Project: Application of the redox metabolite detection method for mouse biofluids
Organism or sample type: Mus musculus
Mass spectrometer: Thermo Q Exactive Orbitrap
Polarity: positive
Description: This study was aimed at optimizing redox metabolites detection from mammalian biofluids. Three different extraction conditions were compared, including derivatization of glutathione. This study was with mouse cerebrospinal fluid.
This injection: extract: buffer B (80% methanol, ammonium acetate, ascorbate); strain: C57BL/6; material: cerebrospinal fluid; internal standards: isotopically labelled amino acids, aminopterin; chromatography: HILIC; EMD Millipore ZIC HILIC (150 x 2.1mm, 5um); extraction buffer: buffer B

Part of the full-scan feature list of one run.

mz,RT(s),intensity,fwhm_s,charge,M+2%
128.953,411,5.2e5,50,-,-
144.927,411,8.7e4,44,-,-
135.101,413,3.7e5,8,-,-
74.096,416,4.3e6,24,-,-
166.107,416,1.3e5,20,-,-
185.165,416,1.0e5,35,-,-
282.119,416,9.6e4,21,-,-
244.079,416,9.0e4,41,-,-
173.056,416,8.8e4,18,-,-
114.091,417,4.7e5,14,-,-
135.101,423,3.7e5,12,-,-
124.100,425,7.8e5,20,-,-
118.086,425,3.4e5,20,1,-
170.092,425,3.0e5,21,1,-
77.091,425,1.5e5,20,-,-
177.051,425,9.8e4,21,-,-
72.081,425,8.7e4,20,-,-
74.096,426,1.8e6,11,-,-
114.091,426,4.6e5,9,-,-
114.091,432,4.9e5,8,-,-
144.982,432,3.2e5,51,-,-
172.980,432,1.0e5,26,-,-
135.102,434,3.7e5,8,-,-
254.971,437,9.0e4,21,-,-
150.998,438,4.5e5,21,-,-
145.099,438,1.4e5,8,-,-
279.006,438,8.4e4,18,-,-
135.101,440,3.9e5,6,-,-
122.084,443,4.8e6,11,-,-
114.091,446,4.7e5,14,-,-
165.055,446,1.4e5,18,-,-
122.084,447,5.7e6,6,-,-
74.096,447,3.8e6,18,-,-
182.081,447,5.7e5,20,-,-
135.101,447,4.3e5,36,-,-
247.092,447,2.7e5,18,1,-
116.071,447,2.5e5,17,-,-
121.081,447,1.8e5,17,-,-
75.076,447,1.8e5,17,-,-
136.076,447,1.2e5,20,-,-
191.105,447,1.1e5,18,-,-
130.067,447,9.2e4,12,-,-
174.085,449,3.4e5,20,-,-
192.108,450,1.7e6,20,-,-
145.099,450,3.2e5,18,-,-
175.058,450,8.5e4,18,-,-
236.014,452,2.1e5,26,-,-
236.072,453,8.1e4,17,-,-
218.987,455,9.3e4,15,-,-
74.096,461,3.7e6,12,-,-
122.081,461,6.9e5,12,-,-
189.087,461,2.1e5,18,1,-
89.034,461,1.5e5,6,-,-
122.081,467,5.3e5,9,1,-
212.095,473,1.7e6,125,-,-
89.034,473,1.0e6,18,1,-
261.108,473,1.7e5,15,-,-
249.108,473,1.4e5,14,-,-
194.084,473,1.2e5,44,-,-
172.067,475,1.5e6,6,-,-
203.066,475,3.9e5,17,1,-
284.981,475,1.6e5,32,-,-
166.053,476,1.2e6,7,-,-
185.056,476,1.4e5,17,-,-
225.048,476,9.4e4,15,-,-
114.091,478,5.1e5,30,-,-
317.032,478,2.0e5,27,-,-
74.096,479,3.9e6,25,-,-
162.112,479,3.4e6,15,1,-
160.133,479,6.5e5,16,1,-
190.107,479,2.7e5,60,-,-
104.071,479,2.5e5,39,-,-
188.035,479,2.2e5,16,-,-
352.054,479,1.2e5,21,-,-
214.091,479,9.1e4,35,-,-
475.052,479,8.6e4,27,1,-
194.049,481,4.7e5,16,-,-
325.031,482,2.3e5,15,1,-
149.027,482,1.6e5,15,-,-
311.028,482,1.6e5,21,1,-
263.000,482,1.2e5,24,-,-
297.097,482,1.1e5,15,-,-
167.056,482,1.0e5,13,-,-
172.067,484,4.2e6,13,-,-
175.108,484,3.6e5,15,-,-
303.049,484,3.1e5,15,1,-
174.063,484,1.9e5,13,-,-
326.125,484,1.1e5,16,-,-
298.093,485,4.0e5,16,1,-
154.043,485,3.6e5,13,-,-
295.050,485,2.0e5,21,-,-
171.064,485,2.0e5,15,-,-
213.098,485,1.4e5,39,-,-
196.982,487,9.3e4,29,-,-
238.099,487,9.3e4,44,-,-
333.010,488,2.2e5,25,-,-
491.029,488,1.2e5,22,-,-
365.173,488,8.6e4,13,-,-
181.008,491,1.2e6,32,1,-
339.027,491,4.3e5,27,1,-
